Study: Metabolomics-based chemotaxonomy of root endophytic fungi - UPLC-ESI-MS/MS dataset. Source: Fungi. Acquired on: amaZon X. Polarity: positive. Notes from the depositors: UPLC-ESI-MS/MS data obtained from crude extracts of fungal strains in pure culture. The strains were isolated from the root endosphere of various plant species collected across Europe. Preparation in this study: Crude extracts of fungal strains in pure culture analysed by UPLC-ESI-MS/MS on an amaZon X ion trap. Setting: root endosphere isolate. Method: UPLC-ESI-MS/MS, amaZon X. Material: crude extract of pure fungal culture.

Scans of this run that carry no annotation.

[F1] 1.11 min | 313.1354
107.1171;325|123.1191;333|176.9595;311
213.1221;313|267.1106;1000|278.2719;387
293.1920;528|295.2130;357|296.2823;601
305.0500;313

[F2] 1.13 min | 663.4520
495.2307;324|496.2426;150|497.2398;95
551.2510;1000|551.8293;89|552.2658;264
607.3301;839|608.2018;258|640.3545;94
645.2026;86

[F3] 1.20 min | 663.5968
495.1463;127|496.2330;113|551.2844;688
552.2314;307|581.9594;70|607.2904;1000
608.2769;237|618.1613;84|643.7969;69
645.7608;123

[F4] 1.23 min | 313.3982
123.1281;776|228.0843;427|239.0442;568
250.1469;471|257.1433;833|267.1424;964
270.2010;493|294.1118;590|295.1188;1000
296.1884;978

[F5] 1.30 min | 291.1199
123.0727;202|166.9502;119|193.0239;471
194.9817;370|221.0033;105|231.0120;97
245.0458;176|258.9013;108|271.0535;125
273.0698;1000

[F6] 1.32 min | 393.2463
148.9973;361|251.1379;373|267.0668;346
268.1617;1000|269.1326;365|335.0290;265
335.2441;461|360.0181;302|374.0827;417
376.1824;317

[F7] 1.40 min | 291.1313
123.0666;802|166.9842;156|192.9473;398
194.9958;523|213.0395;262|221.0873;322
230.9983;201|269.9281;168|271.0798;153
273.0279;1000

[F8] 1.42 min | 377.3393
157.0743;221|159.2028;187|171.0859;470
195.0299;219|235.1002;275|249.1004;205
251.1435;1000|292.8987;187|351.3041;216
359.9442;256

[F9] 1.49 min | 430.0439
185.0683;586|310.1837;1000|365.0340;478
384.1257;422|385.1698;724|402.6916;438
403.0700;833|410.0148;392|411.0891;587
413.1651;623

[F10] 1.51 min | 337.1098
186.9160;208|207.1131;221|221.9981;550
290.9586;475|303.2997;282|317.1151;418
319.1082;1000|320.0212;337|321.3060;279
331.0157;235

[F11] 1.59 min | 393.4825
267.1466;470|268.1201;1000|294.9593;206
311.2072;210|334.0681;247|335.1094;210
352.1264;212|370.7684;267|374.0711;209
376.0440;205

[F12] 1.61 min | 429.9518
310.1279;1000|311.0506;594|313.1133;495
334.0243;445|338.0349;421|395.0600;603
402.3783;814|410.0817;630|411.3027;736
412.1598;504

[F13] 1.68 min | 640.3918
196.1194;1000|214.1625;524|427.1476;492
499.1782;547|593.1174;615|594.0439;679
595.4924;484|602.1742;477|621.7736;521
631.8276;435

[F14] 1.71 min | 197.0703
106.0533;120|148.9553;49|149.1793;284
157.0202;104|167.0468;176|176.9633;1000
177.9588;230

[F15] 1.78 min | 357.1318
213.0035;365|283.2093;193|303.0219;284
321.0535;741|321.2207;171|322.0888;234
337.0836;389|338.1972;329|339.0623;1000
339.3083;221

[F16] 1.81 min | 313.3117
147.0363;208|221.0775;293|227.1601;494
237.1166;289|257.2158;782|267.2343;390
268.0226;259|277.2006;375|295.0862;1000
296.2010;791

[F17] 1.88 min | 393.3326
197.0939;165|211.0453;174|254.9083;193
268.0951;1000|269.1234;269|335.1680;185
357.0998;181|375.1157;171|376.2690;315
377.3095;234

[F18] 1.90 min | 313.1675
156.0031;297|201.0037;436|227.1140;562
229.0215;328|257.0625;373|267.1535;423
285.0553;313|293.1591;1000|294.1363;436
295.1650;539

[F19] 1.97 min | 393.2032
148.8858;180|251.1155;195|267.2372;263
268.1406;1000|269.1476;397|279.0468;203
335.1060;217|363.3051;176|374.0801;198
376.2462;569

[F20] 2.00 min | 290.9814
123.0404;547|167.1246;166|193.0069;510
195.0270;317|220.9252;247|243.0843;139
247.2114;171|255.2666;151|272.0804;302
273.0490;1000

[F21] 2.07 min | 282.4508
135.0695;255|137.1286;212|149.0846;170
177.0633;163|181.0583;217|245.1459;224
247.2227;1000|263.1998;504|265.1662;912
266.1633;165

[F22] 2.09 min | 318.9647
211.0016;383|239.1326;218|277.2004;203
284.0343;274|288.0466;221|288.8564;221
299.1634;768|301.0796;1000|302.0343;232
304.8665;373

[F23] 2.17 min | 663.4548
495.2318;162|496.2601;161|549.2141;92
551.2314;802|551.4917;124|552.2311;247
607.3120;1000|608.3230;342|627.1791;95
628.0466;115

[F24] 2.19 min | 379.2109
157.0459;400|159.0827;394|171.0712;719
251.0515;860|253.1476;972|293.1841;392
295.1129;440|334.1434;1000|351.1068;321
361.0573;359

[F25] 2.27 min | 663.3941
334.1779;130|337.1443;152|495.1456;214
496.2015;146|551.2681;808|552.3260;397
600.7728;111|607.3046;1000|608.3140;218
643.7539;118

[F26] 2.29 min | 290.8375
122.9832;276|167.0677;193|175.1410;225
192.9819;587|195.0301;516|205.0575;185
213.1065;228|249.0303;186|271.0970;257
273.0260;1000

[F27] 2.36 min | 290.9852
123.0860;416|169.0378;191|192.8704;190
194.9574;324|211.8969;214|252.9599;179
261.0214;219|271.1147;229|272.0151;194
273.0289;1000

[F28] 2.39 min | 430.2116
254.1134;399|310.2003;660|369.9978;364
384.0444;627|385.0946;1000|405.8331;385
408.8616;376|411.1337;553|412.2886;481
422.7911;488

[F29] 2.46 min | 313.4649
123.0938;484|227.1082;361|228.1585;1000
238.9363;709|251.0731;320|253.1464;658
267.0342;927|279.0841;385|295.0978;524
296.2362;711

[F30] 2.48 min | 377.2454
171.0731;292|197.2131;373|249.1947;270
251.0890;1000|252.1365;288|306.1642;242
316.3807;278|332.1230;259|359.1737;300
359.9370;233

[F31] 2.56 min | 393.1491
148.9576;167|194.9928;207|267.0804;204
268.1230;1000|269.0507;321|279.0315;168
375.0173;509|376.1005;399|376.3569;198
377.3395;317

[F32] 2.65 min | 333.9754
223.9679;334|237.9235;346|297.1288;338
299.9839;288|313.9186;228|314.3183;1000
315.1013;635|316.1080;406|327.9162;311
332.1690;278

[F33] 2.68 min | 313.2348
219.0997;385|227.2276;361|229.1223;470
251.1828;458|257.2323;564|267.1429;1000
269.1160;413|293.0864;458|295.0566;358
296.2347;995

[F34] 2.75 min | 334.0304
190.0312;430|285.0224;285|289.2336;260
300.0688;279|314.0067;490|314.2345;1000
315.0596;260|315.3760;272|316.1026;577
317.0822;495

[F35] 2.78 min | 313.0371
152.9951;633|225.0562;558|253.1662;864
257.3175;525|266.7806;619|267.1924;634
270.8343;628|293.0719;797|295.1016;1000
296.2044;954

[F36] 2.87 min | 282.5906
109.1351;149|123.0471;222|125.1696;228
225.1433;166|245.1573;232|247.2368;1000
263.2132;396|264.1973;144|265.0307;468
265.2421;563

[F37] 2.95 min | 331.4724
169.0462;91|233.0422;76|313.1671;1000
313.3474;115|314.1224;286

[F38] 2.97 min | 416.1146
154.0922;57|172.0389;119|182.9906;46
227.1059;61|228.0947;282|245.0867;1000
246.0183;151|310.0988;55|397.1246;106
398.1226;151

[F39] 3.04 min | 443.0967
154.1410;135|199.1742;293|227.0827;229
227.9996;254|245.0682;1000|246.2318;142
310.0328;165|421.3257;152|424.0156;368
425.1904;584

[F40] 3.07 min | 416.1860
172.0335;156|229.0335;101|245.0452;1000
246.0483;173|396.1611;94|396.9047;135
397.1858;334|399.1068;320|400.1336;95
406.9906;108

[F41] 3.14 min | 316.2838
102.1076;1000|112.1155;113|156.0842;140
185.0533;124|274.0842;157|292.9594;221
296.2637;164|297.0107;317|297.8851;244
299.1513;358

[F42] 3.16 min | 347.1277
187.0874;124|195.0431;72|225.1360;67
230.9833;62|263.0830;72|293.0661;255
311.0819;778|312.0885;97|329.0630;1000
330.1183;215

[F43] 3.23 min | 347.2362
131.0899;67|211.1326;78|292.9712;197
294.1248;60|311.0066;572|312.0273;108
313.1713;60|328.0771;127|329.0577;1000
330.0458;436

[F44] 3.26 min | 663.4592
495.3468;228|549.2512;215|551.2918;749
552.2111;394|591.9597;139|607.3003;1000
608.3209;314|616.0325;125|624.0768;124
645.1544;120

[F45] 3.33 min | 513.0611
336.1155;327|349.8343;374|364.0020;332
452.1406;458|477.8792;417|481.0947;574
485.1653;328|493.9473;800|494.9716;723
496.0755;1000

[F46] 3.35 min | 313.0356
109.0652;360|133.1420;455|150.9981;462
168.9483;493|265.0708;413|265.9033;423
293.0570;438|295.2315;1000|296.0130;736
297.1116;456

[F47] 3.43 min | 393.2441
148.9460;512|249.1610;585|268.1614;703
269.0452;629|348.1572;513|374.0319;1000
375.0237;975|375.2151;638|376.0429;599
376.2954;678

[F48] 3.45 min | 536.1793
349.0002;313|445.1364;491|475.0982;260
494.8719;317|513.3978;418|517.1039;689
517.4320;385|518.0994;265|519.1332;1000
520.2063;625

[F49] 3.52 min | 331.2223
169.0924;118|173.0713;41|193.0533;50
286.0047;44|308.9847;64|311.0683;71
313.1229;1000|313.3116;196|314.0684;256

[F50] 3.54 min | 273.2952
144.0964;212|229.0975;130|230.0222;227
236.9806;233|250.8577;116|253.1611;164
254.0392;140|255.0879;1000|256.1237;410
259.7719;119

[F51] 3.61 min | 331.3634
169.0451;182|267.0883;46|268.1157;44
295.1938;96|308.7725;53|312.1016;71
313.0894;1000|313.2791;205|314.0988;344
314.9705;44

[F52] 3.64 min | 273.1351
111.0225;591|170.9869;521|195.0210;968
200.0769;1000|227.2265;418|237.0872;758
244.8154;414|253.0246;551|255.0519;532
256.0925;438

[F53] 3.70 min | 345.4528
169.0484;150|313.0426;1000|314.0640;155
327.0615;75

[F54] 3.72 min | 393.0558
149.0058;246|166.9927;194|216.0489;615
268.1052;347|300.0690;861|335.1965;275
336.1417;241|374.0875;291|375.1242;1000
376.0931;309

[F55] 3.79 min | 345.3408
169.0362;125|313.0689;1000|314.0683;249
327.0670;94

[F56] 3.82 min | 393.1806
148.9637;761|251.0321;512|267.1343;361
268.1441;1000|331.0475;217|359.0839;797
374.1203;693|375.0824;587|376.0555;277
377.1762;611

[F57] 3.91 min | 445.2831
133.0509;1000|145.1181;464|177.0364;734
195.0312;393|215.1018;417|251.0709;486
357.1431;876|401.0801;457|426.1668;465
428.0979;968

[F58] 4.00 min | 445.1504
133.0498;949|145.0539;569|177.1217;605
239.1161;1000|302.0548;624|357.2153;546
399.9944;588|426.1761;757|427.0154;736
429.0966;667

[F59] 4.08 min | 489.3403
177.0967;688|215.0611;502|251.0691;474
283.1444;464|295.1072;473|339.1652;658
401.2185;1000|445.1176;787|457.0805;489
473.0472;459

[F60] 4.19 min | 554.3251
437.9724;173|478.0603;96|478.9756;49
492.0364;66|495.0784;59|495.9833;1000
496.9748;281|497.9766;286|536.0038;107
538.0486;60

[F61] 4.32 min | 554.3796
425.1227;196|473.8055;181|496.0097;465
497.0183;231|498.0081;222|507.2308;153
511.2004;350|535.1978;1000|536.2288;674
537.2214;282

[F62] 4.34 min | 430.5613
207.0320;324|234.1195;938|267.1231;993
268.1658;240|394.1859;570|398.2484;972
399.3504;358|411.1430;396|412.2516;1000
413.2102;316

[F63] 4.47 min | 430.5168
306.0517;324|331.9764;1000|349.9901;968
369.0285;318|399.0687;250|410.9978;343
411.1690;309|412.1371;785|413.2214;358
414.0210;387

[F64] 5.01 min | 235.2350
175.0944;280|187.1035;306|189.0559;218
191.0562;683|197.0623;481|205.1407;215
215.0889;1000|215.9359;270|217.0835;675
222.8659;266

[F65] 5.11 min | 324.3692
121.1415;79|184.0984;207|185.0806;117
199.0703;128|227.1440;57|276.9675;91
304.9235;339|306.1559;1000|306.9332;240
307.2668;90

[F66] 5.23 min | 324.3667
131.0761;129|163.0297;68|166.0746;65
184.1080;288|185.1444;70|199.1385;133
224.1207;63|304.9899;663|306.1594;1000
307.0507;514

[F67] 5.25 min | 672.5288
391.1254;90|525.0564;84|636.0848;212
637.0690;123|652.9821;293|653.2629;188
653.9684;1000|654.3174;129|654.9736;442
655.9434;458

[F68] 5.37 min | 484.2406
306.1838;395|324.1624;665|336.1273;284
337.0764;385|346.1660;466|364.1826;609
455.1302;283|465.1325;306|466.1741;1000
467.0903;266

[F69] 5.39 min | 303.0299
185.2067;59|265.0472;118|266.1063;83
267.1285;123|268.1772;86|272.9674;86
280.7733;60|283.0741;724|284.0807;1000
285.1096;564

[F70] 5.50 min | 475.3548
195.1219;471|196.0984;78|223.0797;1000
224.1178;138|251.0689;408|252.0702;125
439.1422;588|440.1655;132|457.1148;877
458.1681;173

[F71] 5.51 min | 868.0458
414.3172;222|415.3246;46|576.3584;57
720.5480;53|722.4228;1000|723.3431;437
724.3436;53|866.4318;77

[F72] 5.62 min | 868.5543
378.2914;62|414.3040;171|704.3322;48
720.3428;49|722.3838;1000|723.3785;379
724.3605;126|850.3497;62|866.4196;73

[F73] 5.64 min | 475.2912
195.0362;250|223.0698;863|251.0307;276
423.0461;184|439.1923;643|455.9197;209
456.1736;535|457.1704;1000|458.1599;948
459.1994;478

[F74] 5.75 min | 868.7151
380.2937;225|414.3334;169|704.4026;188
722.4282;1000|723.4048;385|724.3857;176
848.4349;382|850.4961;497|851.4583;227
866.4439;530

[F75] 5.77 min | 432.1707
157.1195;253|195.0287;149|236.0943;151
251.1292;1000|269.1603;413|412.2001;338
413.1232;196|414.2662;575|415.1974;269
430.3376;883

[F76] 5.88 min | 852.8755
398.3051;269|399.3102;63|706.4397;1000
707.3840;521|708.3964;119

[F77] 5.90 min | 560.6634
366.3344;71|367.3327;45|380.3133;199
381.3046;41|398.3009;1000|399.2910;267

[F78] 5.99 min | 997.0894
734.4550;186|735.4199;96|764.4720;208
834.4900;491|835.4713;249|850.4640;103
852.5093;1000|853.4893;483|978.5255;361
979.5038;260

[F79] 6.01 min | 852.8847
398.3176;179|399.4458;40|688.3482;65
706.4057;1000|707.3806;462|708.4404;129
850.4742;67

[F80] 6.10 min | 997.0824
706.4553;171|734.4153;191|764.4460;342
765.4573;167|834.4744;597|835.5060;187
852.4948;1000|853.4763;425|978.5076;356
979.4888;211

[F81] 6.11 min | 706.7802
366.2206;57|380.3022;48|398.3505;423
399.2857;71|560.3127;1000|561.3483;359
562.3280;120

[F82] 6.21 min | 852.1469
398.3476;207|560.3206;52|618.3507;44
688.4037;91|706.4310;1000|707.4155;495
708.3740;87|832.4282;71|850.4565;47

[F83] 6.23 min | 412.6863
141.1146;259|377.2511;278|382.3081;501
393.1903;387|394.1671;608|394.3443;269
395.1338;368|396.2656;1000|397.2274;354
402.7104;244

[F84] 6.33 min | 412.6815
173.0614;346|206.1637;105|207.1185;106
267.1508;460|341.2048;115|382.2438;117
394.3009;108|396.2747;322|397.2612;1000
398.2914;157

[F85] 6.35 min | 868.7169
722.4280;151|723.3332;66|822.4252;42
836.4466;692|837.4238;351|838.4124;96
850.4709;1000|851.4779;489|852.4358;107
866.4953;44

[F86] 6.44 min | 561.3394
163.1239;179|185.1430;235|199.1249;655
209.1356;97|217.1809;194|227.1308;154
245.0615;713|263.1097;445|264.1478;142
281.0784;1000

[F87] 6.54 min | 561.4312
171.0689;119|185.1378;151|199.1683;560
217.1516;237|227.1079;273|245.1077;1000
246.0802;94|263.1090;402|281.0492;928
282.0918;83

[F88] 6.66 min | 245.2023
131.0959;124|157.0990;113|159.0992;200
171.1293;96|183.1299;102|185.1160;445
199.1078;1000|209.1184;133|217.1183;159
227.0966;544

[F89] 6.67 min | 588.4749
185.0591;255|199.1471;990|217.1532;270
227.1259;468|243.0782;347|245.1058;1000
261.1414;325|263.0637;381|281.1176;568
337.0050;789

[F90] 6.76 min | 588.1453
199.1306;973|217.1320;351|227.0976;371
245.1088;1000|263.0888;511|305.1309;553
318.0838;646|335.0201;346|337.0154;477
448.1049;351

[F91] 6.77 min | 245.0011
131.1166;114|145.1070;108|159.1168;104
173.1119;101|183.1034;152|185.0870;372
199.1114;1000|201.1161;114|217.1559;139
227.0858;532

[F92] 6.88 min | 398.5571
126.1338;203|145.1028;172|157.0813;488
183.0553;214|253.1846;294|327.2528;531
380.1803;211|382.2660;372|383.2967;235
396.3015;1000

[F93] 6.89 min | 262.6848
133.0677;253|173.1387;137|185.0630;214
199.1291;586|201.1083;180|215.1011;277
217.1132;414|227.1154;308|243.0906;401
245.1144;1000

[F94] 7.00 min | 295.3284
109.1254;709|125.0553;225|137.0364;317
152.9974;133|155.0602;874|175.0338;192
193.0500;1000|207.1378;241|263.1023;314
277.1297;285

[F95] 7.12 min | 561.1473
171.0905;95|185.1468;239|199.1224;755
200.1480;134|217.1167;226|227.1205;176
245.0936;1000|246.0291;87|263.1273;302
281.0718;794

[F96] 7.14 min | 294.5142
109.1102;227|125.0508;167|137.1392;333
151.0450;173|153.0961;138|155.0305;292
183.0413;1000|193.0534;262|205.0697;254
261.0912;425

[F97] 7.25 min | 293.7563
121.0027;48|137.1248;104|151.1143;48
159.0865;54|177.1279;67|183.0563;309
205.0930;79|209.0891;1000|210.0811;99
275.1273;115

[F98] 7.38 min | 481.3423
263.1688;192|267.1125;794|327.1082;352
421.1796;538|444.1394;244|445.2771;205
462.1563;620|463.1724;1000|464.1250;699
465.2343;375

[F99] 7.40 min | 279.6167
111.1490;146|155.1143;158|173.1344;130
201.0798;209|233.1463;100|243.2565;125
250.2093;161|260.0876;233|261.0728;1000
263.2409;120

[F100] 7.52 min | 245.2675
131.0912;171|157.0658;120|183.1124;192
185.1055;262|197.0843;227|199.0974;1000
209.1543;147|215.1116;173|225.0849;257
227.0778;402
